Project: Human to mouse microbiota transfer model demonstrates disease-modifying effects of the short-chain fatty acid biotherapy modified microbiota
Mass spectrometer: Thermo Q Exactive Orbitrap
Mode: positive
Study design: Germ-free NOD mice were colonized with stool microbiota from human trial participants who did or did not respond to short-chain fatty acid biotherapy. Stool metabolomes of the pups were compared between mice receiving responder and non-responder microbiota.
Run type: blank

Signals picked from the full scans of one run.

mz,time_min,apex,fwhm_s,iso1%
579.8653,12.58,1.6e5,14,-
679.4516,12.58,1.1e5,10,-
155.1071,12.58,1.1e5,6,-
480.8219,12.58,1.1e5,9,-
570.8081,12.58,8.6e4,11,-
552.8122,12.59,2.4e5,103,-
226.9051,12.59,2.2e5,148,-
255.1462,12.59,1.7e5,62,-
212.1759,12.59,1.6e5,14,-
895.7867,12.59,1.2e5,8,-
251.1614,12.59,1.2e5,7,-
163.1334,12.59,8.5e4,8,-
122.1190,12.61,2.5e5,13,-
811.8032,12.61,2.2e5,7,-
946.7943,12.61,1.6e5,106,-
221.1175,12.61,1.1e5,23,-
188.1035,12.61,1.1e5,25,-
194.1041,12.61,1.0e5,21,-
105.0741,12.61,1.0e5,17,-
122.0675,12.63,4.1e5,16,-
831.8131,12.63,1.5e5,15,-
1220.7243,12.63,1.4e5,72,-
171.1859,12.63,1.2e5,78,-
184.1085,12.63,9.8e4,6,-
570.8482,12.64,4.0e5,125,-
122.0968,12.64,3.8e5,19,-
173.1038,12.64,2.9e5,79,-
128.9617,12.64,2.7e5,45,-
643.8383,12.64,2.4e5,18,-
769.8114,12.64,2.1e5,45,-
206.0413,12.64,1.9e5,12,-
105.9539,12.64,1.5e5,56,-
210.1495,12.64,1.4e5,76,-
1021.7557,12.64,1.2e5,10,-
862.8123,12.64,1.1e5,7,-
147.9983,12.64,1.1e5,7,-
610.8658,12.66,3.7e5,129,-
674.8383,12.66,2.7e5,73,-
842.8025,12.66,2.4e5,28,-
100.1122,12.66,1.9e5,15,-
789.8206,12.66,1.7e5,67,-
128.9153,12.66,1.3e5,65,-
1114.7587,12.66,1.3e5,28,-
278.1734,12.66,1.1e5,12,-
864.7835,12.66,1.0e5,6,-
398.8420,12.66,9.5e4,15,-
143.0819,12.66,8.4e4,7,-
255.0984,12.67,1.8e5,19,-
528.8564,12.67,1.4e5,8,-
265.2393,12.67,1.3e5,22,-
465.1867,12.67,1.2e5,21,-
204.0887,12.67,1.1e5,17,-
187.1446,12.67,8.7e4,12,-
340.3028,12.69,2.8e5,39,-
123.0910,12.69,2.3e5,7,-
822.7935,12.69,2.2e5,112,-
163.1114,12.69,1.4e5,14,-
313.1754,12.69,1.2e5,7,-
333.1715,12.69,1.1e5,7,-
152.0706,12.69,9.8e4,6,-
238.1916,12.70,4.4e5,108,-
362.7429,12.70,3.3e5,44,-
122.1215,12.70,2.7e5,7,-
90.0914,12.70,2.5e5,10,-
747.8310,12.70,2.0e5,31,-
727.8199,12.70,2.0e5,67,-
270.1325,12.70,1.8e5,28,-
456.3528,12.70,1.5e5,16,-
106.0864,12.70,1.3e5,67,-
413.8611,12.70,1.2e5,22,-
120.0777,12.70,1.2e5,8,-
149.1176,12.70,1.1e5,12,-
452.3556,12.70,1.1e5,10,-
174.1129,12.70,9.3e4,10,-
222.1230,12.70,9.2e4,7,-
180.1026,12.70,9.2e4,21,-
215.1759,12.70,9.0e4,22,-
128.1074,12.70,8.7e4,7,-
249.1579,12.72,4.2e5,48,-
130.9580,12.72,3.7e5,79,-
884.7953,12.72,3.4e5,102,-
261.1099,12.72,1.9e5,54,-
990.7575,12.72,1.3e5,32,-
129.1023,12.72,1.2e5,8,-
331.1289,12.72,1.1e5,21,-
120.1021,12.72,1.1e5,34,-
230.1867,12.72,1.0e5,27,-
92.0424,12.72,9.9e4,41,-
424.8655,12.73,4.2e5,116,-
926.7856,12.73,1.8e5,17,-
570.8084,12.73,1.1e5,17,-
292.8766,12.75,2.3e5,126,-
234.9308,12.75,1.2e5,7,-
200.1760,12.75,1.2e5,27,-
193.1339,12.75,9.7e4,6,-
128.9448,12.77,4.0e5,55,-
105.0425,12.77,1.6e5,22,-
169.9499,12.77,1.4e5,60,-
257.1002,12.77,1.1e5,51,-
198.1856,12.78,1.2e5,15,-
